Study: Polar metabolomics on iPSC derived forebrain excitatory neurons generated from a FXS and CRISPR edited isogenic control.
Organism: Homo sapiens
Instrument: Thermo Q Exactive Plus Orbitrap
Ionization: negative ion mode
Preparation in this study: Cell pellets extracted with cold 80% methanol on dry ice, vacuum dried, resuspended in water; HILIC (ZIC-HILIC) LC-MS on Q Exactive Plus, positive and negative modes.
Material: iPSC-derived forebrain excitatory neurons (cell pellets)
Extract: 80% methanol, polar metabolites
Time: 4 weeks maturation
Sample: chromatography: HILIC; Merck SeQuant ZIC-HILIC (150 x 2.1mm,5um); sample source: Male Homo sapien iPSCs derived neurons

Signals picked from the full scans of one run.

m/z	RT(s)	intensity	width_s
276.100	532	3.9e4	4
283.096	532	3.3e4	4
89.042	534	1.9e5	21
71.012	534	1.4e5	14
70.028	534	6.2e4	11
229.998	534	3.5e4	7
357.107	534	5.4e4	9
532.155	534	4.8e4	9
196.022	535	2.1e5	16
173.969	535	1.8e5	7
72.008	535	1.4e5	13
103.058	535	8.7e4	19
329.112	537	5.8e4	11
98.966	537	5.1e4	6
351.094	537	4.0e4	9
233.155	537	3.2e4	4
174.073	538	8.0e4	6
329.060	538	7.7e4	11
226.048	538	4.3e4	14
365.125	538	3.1e4	11
218.035	540	7.2e4	11
301.065	540	4.0e4	13
228.064	541	2.5e5	16
98.973	541	4.9e4	11
243.075	541	3.6e4	10
72.992	541	3.2e4	11
110.035	542	2.7e5	6
187.062	542	2.6e5	6
172.062	542	2.5e5	6
152.011	542	2.5e5	16
149.046	542	2.4e5	6
94.003	542	2.3e5	6
144.056	542	2.3e5	22
177.077	542	2.3e5	6
119.024	542	2.2e5	6
198.078	542	2.2e5	48
99.019	542	2.2e5	7
216.089	542	2.2e5	6
146.071	542	2.2e5	7
125.034	542	2.0e5	7
158.046	542	2.0e5	4
146.035	542	1.9e5	6
133.040	542	1.9e5	6
173.083	542	1.9e5	6
190.073	542	1.7e5	23
210.078	542	1.6e5	6
108.055	542	1.5e5	6
174.065	542	1.5e5	6
120.019	542	1.4e5	6
152.046	542	1.4e5	6
159.030	542	1.4e5	4
138.066	542	1.4e5	24
166.061	542	1.4e5	6
196.062	542	1.4e5	4
185.082	542	1.3e5	23
214.073	542	1.3e5	6
213.089	542	1.3e5	22
135.030	542	1.2e5	6
134.071	542	1.2e5	4
200.094	542	1.2e5	22
135.055	542	1.2e5	26
188.057	542	1.2e5	4
96.055	542	1.2e5	7
212.094	542	1.1e5	6
138.030	542	1.1e5	6
155.035	542	1.1e5	4
123.019	542	1.1e5	6
203.093	542	1.1e5	6
133.059	542	1.1e5	20
183.067	542	1.1e5	6
162.077	542	1.1e5	7
113.034	542	1.0e5	19
178.061	542	9.7e4	6
161.082	542	9.6e4	6
132.019	542	9.5e4	6
174.077	542	9.4e4	16
151.050	542	9.2e4	22
137.046	542	9.2e4	4
148.062	542	9.1e4	6
199.073	542	9.0e4	4
143.035	542	9.0e4	6
98.035	542	8.6e4	4
176.082	542	8.3e4	4
165.077	542	8.0e4	6
205.073	542	7.6e4	23
158.071	542	7.5e4	19
140.045	542	7.5e4	7
118.003	542	7.3e4	4
119.035	542	7.1e4	4
217.073	542	7.1e4	4
164.082	542	6.8e4	23
212.057	542	6.8e4	4
188.093	542	6.8e4	4
176.057	542	5.6e4	6
162.030	542	5.5e4	45
153.029	542	5.5e4	4
108.032	542	4.9e4	16
249.089	542	4.9e4	5
123.992	542	4.6e4	11
141.066	542	4.5e4	11
234.099	542	4.2e4	4
92.032	542	4.1e4	6
300.049	542	4.1e4	15
233.104	542	3.8e4	4
126.019	542	3.8e4	16
225.078	542	3.6e4	4
273.111	542	3.5e4	3
224.057	542	3.5e4	3
280.095	542	3.4e4	4
427.125	542	3.1e4	13
280.036	544	1.8e5	14
132.023	544	1.1e5	6
71.012	544	1.1e5	13
135.067	544	9.0e4	45
110.043	544	8.1e4	13
548.192	544	6.5e4	12
217.084	544	4.8e4	6
315.097	544	3.8e4	9
115.050	544	3.6e4	9
272.054	544	3.2e4	9
205.960	545	8.9e4	14
133.026	545	7.2e4	13
520.145	545	4.1e4	11
207.955	545	4.1e4	11
144.066	545	3.2e4	26
287.050	546	1.3e5	7
154.011	547	9.0e4	13
334.126	547	7.0e4	14
337.078	547	5.2e4	13
171.006	548	2.8e5	13
104.024	548	5.2e4	17
242.944	548	3.4e4	14
122.071	548	3.3e4	7
449.107	548	3.1e4	14
174.034	550	7.5e4	7
126.055	550	4.8e4	62
218.104	550	3.9e4	17
172.070	550	3.4e4	14
118.950	550	3.3e4	9
167.057	550	3.2e4	17
74.992	551	8.0e4	36
218.068	551	5.2e4	10
215.068	551	3.8e4	13
151.075	551	3.8e4	6
110.071	551	3.5e4	32
207.088	551	3.4e4	14
426.023	552	1.2e5	13
200.057	552	8.3e4	17
191.093	552	7.0e4	17
142.040	552	7.0e4	16
151.061	552	5.2e4	36
267.100	552	5.2e4	8
195.050	552	5.1e4	29
182.047	552	4.9e4	16
115.029	552	4.9e4	29
149.054	552	4.6e4	19
219.088	552	4.2e4	7
187.073	552	3.9e4	13
195.067	552	3.7e4	6
149.035	552	3.6e4	10
259.023	552	3.2e4	12
598.144	553	3.2e4	12
112.039	554	2.0e5	23
232.083	554	7.4e4	12
93.044	554	4.3e4	32
220.083	554	3.8e4	15
170.081	554	3.6e4	22
247.094	554	3.5e4	13
415.077	555	8.4e4	13
429.059	555	7.6e4	10
487.101	555	7.1e4	12
393.095	555	6.0e4	13
576.161	555	4.0e4	10
162.040	555	3.6e4	7
118.021	555	3.4e4	9
76.003	555	3.3e4	6
604.131	556	5.5e4	9
87.007	557	2.6e5	9
177.040	557	8.5e4	39
103.039	557	7.5e4	16
288.006	557	5.7e4	7
428.027	557	5.5e4	11
130.929	557	4.5e4	39
151.039	557	3.2e4	39
421.065	557	9.1e4	7
73.028	558	1.5e5	17
192.017	558	1.4e5	12
120.980	558	7.5e4	12
302.534	558	6.9e4	11
443.047	558	4.3e4	9
231.998	558	3.2e4	12
273.038	558	3.1e4	13
232.010	558	1.8e5	13
168.990	560	1.6e5	10
246.968	560	6.9e4	8
272.003	560	4.4e4	12
140.071	560	3.7e4	35
613.141	560	1.1e5	10
202.072	561	2.1e5	40
203.067	561	1.8e5	12
